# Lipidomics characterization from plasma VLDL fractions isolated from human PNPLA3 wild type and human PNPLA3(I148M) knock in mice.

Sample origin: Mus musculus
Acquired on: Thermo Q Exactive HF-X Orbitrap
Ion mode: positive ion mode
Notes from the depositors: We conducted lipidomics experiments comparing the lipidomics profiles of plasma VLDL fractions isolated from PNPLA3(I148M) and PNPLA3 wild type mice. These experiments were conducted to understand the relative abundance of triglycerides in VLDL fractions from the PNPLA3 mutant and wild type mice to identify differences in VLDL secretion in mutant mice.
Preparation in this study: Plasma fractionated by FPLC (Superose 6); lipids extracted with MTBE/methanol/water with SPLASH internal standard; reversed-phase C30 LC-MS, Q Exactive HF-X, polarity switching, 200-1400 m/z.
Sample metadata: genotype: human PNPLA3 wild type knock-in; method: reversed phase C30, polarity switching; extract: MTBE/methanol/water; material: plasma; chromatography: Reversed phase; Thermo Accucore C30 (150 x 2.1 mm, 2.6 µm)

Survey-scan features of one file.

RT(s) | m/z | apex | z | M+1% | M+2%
936 | 615.4875 | 2.3e5 | - | - | -
938 | 246.2427 | 1.4e5 | - | - | -
938 | 393.3338 | 1.2e5 | - | - | -
938 | 218.1080 | 1.2e5 | - | - | -
938 | 629.5033 | 1.2e5 | - | - | -
939 | 785.6534 | 1.8e5 | - | - | -
939 | 452.3581 | 1.6e5 | - | - | -
939 | 668.6183 | 1.1e5 | - | - | -
940 | 1011.9071 | 2.6e5 | 1 | 72 | 44
940 | 1033.8890 | 2.0e5 | - | - | -
940 | 497.4246 | 1.5e5 | - | - | -
940 | 246.1203 | 1.3e5 | - | - | -
940 | 281.1600 | 1.2e5 | - | - | -
940 | 730.6822 | 1.2e5 | - | - | -
940 | 241.0955 | 1.1e5 | - | - | -
941 | 428.3886 | 1.2e5 | - | - | -
942 | 267.1930 | 1.1e5 | - | - | -
943 | 230.1751 | 1.3e5 | - | - | -
944 | 667.6628 | 1.3e5 | - | - | -
945 | 392.2878 | 1.3e5 | - | - | -
945 | 264.1810 | 1.2e5 | - | - | -
946 | 546.5457 | 1.2e5 | - | - | -
946 | 790.5886 | 1.2e5 | - | - | -
947 | 762.6001 | 2.4e5 | - | - | -
947 | 339.0513 | 1.4e5 | - | - | -
947 | 730.6587 | 1.3e5 | - | - | -
947 | 641.5980 | 4.2e5 | 1 | 46 | -
947 | 409.2551 | 1.2e5 | - | - | -
947 | 592.5680 | 1.1e5 | - | - | -
947 | 476.3067 | 1.1e5 | - | - | -
948 | 664.5833 | 3.4e5 | - | - | -
948 | 643.6107 | 2.0e5 | - | - | -
948 | 321.2641 | 1.2e5 | - | - | -
949 | 295.2491 | 1.5e5 | - | - | -
949 | 256.0868 | 1.1e5 | - | - | -
950 | 338.2173 | 1.6e5 | - | - | -
950 | 311.2557 | 1.5e5 | - | - | -
950 | 302.2336 | 1.4e5 | - | - | -
951 | 760.6331 | 1.7e5 | - | - | -
951 | 330.0313 | 1.3e5 | - | - | -
951 | 258.1560 | 1.2e5 | - | - | -
952 | 621.6291 | 2.2e5 | - | - | -
952 | 251.1253 | 1.3e5 | - | - | -
952 | 413.3235 | 1.3e5 | - | - | -
952 | 218.1080 | 1.1e5 | - | - | -
953 | 632.5820 | 1.9e5 | - | - | -
953 | 331.2092 | 1.4e5 | - | - | -
953 | 240.1899 | 1.2e5 | - | - | -
954 | 541.4508 | 1.5e5 | - | - | -
954 | 293.1722 | 1.5e5 | - | - | -
954 | 291.2536 | 1.3e5 | - | - | -
954 | 257.1143 | 1.2e5 | - | - | -
954 | 378.3211 | 1.2e5 | - | - | -
954 | 279.1576 | 1.2e5 | - | - | -
954 | 263.1864 | 1.1e5 | - | - | -
954 | 305.1572 | 1.1e5 | - | - | -
955 | 265.0907 | 1.8e5 | - | - | -
955 | 293.2086 | 1.5e5 | - | - | -
955 | 216.1456 | 1.5e5 | - | - | -
955 | 281.1722 | 1.4e5 | - | - | -
955 | 339.2138 | 1.4e5 | - | - | -
955 | 305.0290 | 1.3e5 | - | - | -
955 | 726.6102 | 1.3e5 | - | - | -
955 | 233.1535 | 1.3e5 | - | - | -
955 | 277.2019 | 1.3e5 | - | - | -
955 | 570.5469 | 2.5e5 | - | - | -
955 | 295.2242 | 1.6e5 | - | - | -
955 | 577.5137 | 1.5e5 | - | - | -
955 | 223.0699 | 1.4e5 | - | - | -
955 | 770.6904 | 1.3e5 | - | - | -
955 | 726.4626 | 1.2e5 | - | - | -
955 | 409.2549 | 1.2e5 | - | - | -
955 | 201.1234 | 1.2e5 | - | - | -
955 | 335.2191 | 1.1e5 | - | - | -
955 | 283.0699 | 1.1e5 | - | - | -
956 | 346.3329 | 3.0e5 | - | - | -
956 | 786.6853 | 2.0e5 | - | - | -
956 | 626.5140 | 1.7e5 | - | - | -
956 | 759.6736 | 1.5e5 | - | - | -
956 | 437.1933 | 1.3e5 | - | - | -
956 | 229.1046 | 1.2e5 | - | - | -
956 | 746.6623 | 1.2e5 | - | - | -
956 | 689.6435 | 1.2e5 | - | - | -
956 | 365.1921 | 1.2e5 | - | - | -
957 | 299.2580 | 3.0e5 | - | - | -
957 | 748.5221 | 2.2e5 | - | - | -
957 | 338.1078 | 1.9e5 | - | - | -
957 | 747.5232 | 1.9e5 | - | - | -
957 | 1008.8676 | 1.3e5 | - | - | -
957 | 240.1705 | 1.2e5 | - | - | -
957 | 285.2981 | 1.2e5 | - | - | -
957 | 1072.9419 | 1.2e5 | - | - | -
958 | 488.5040 | 1.3e5 | - | - | -
958 | 333.2396 | 1.3e5 | - | - | -
958 | 340.3321 | 1.3e5 | - | - | -
958 | 210.0852 | 1.2e5 | - | - | -
959 | 987.8937 | 1.3e5 | - | - | -
960 | 421.3519 | 1.6e5 | - | - | -
960 | 601.4718 | 1.1e5 | - | - | -
961 | 497.4243 | 1.3e5 | - | - | -
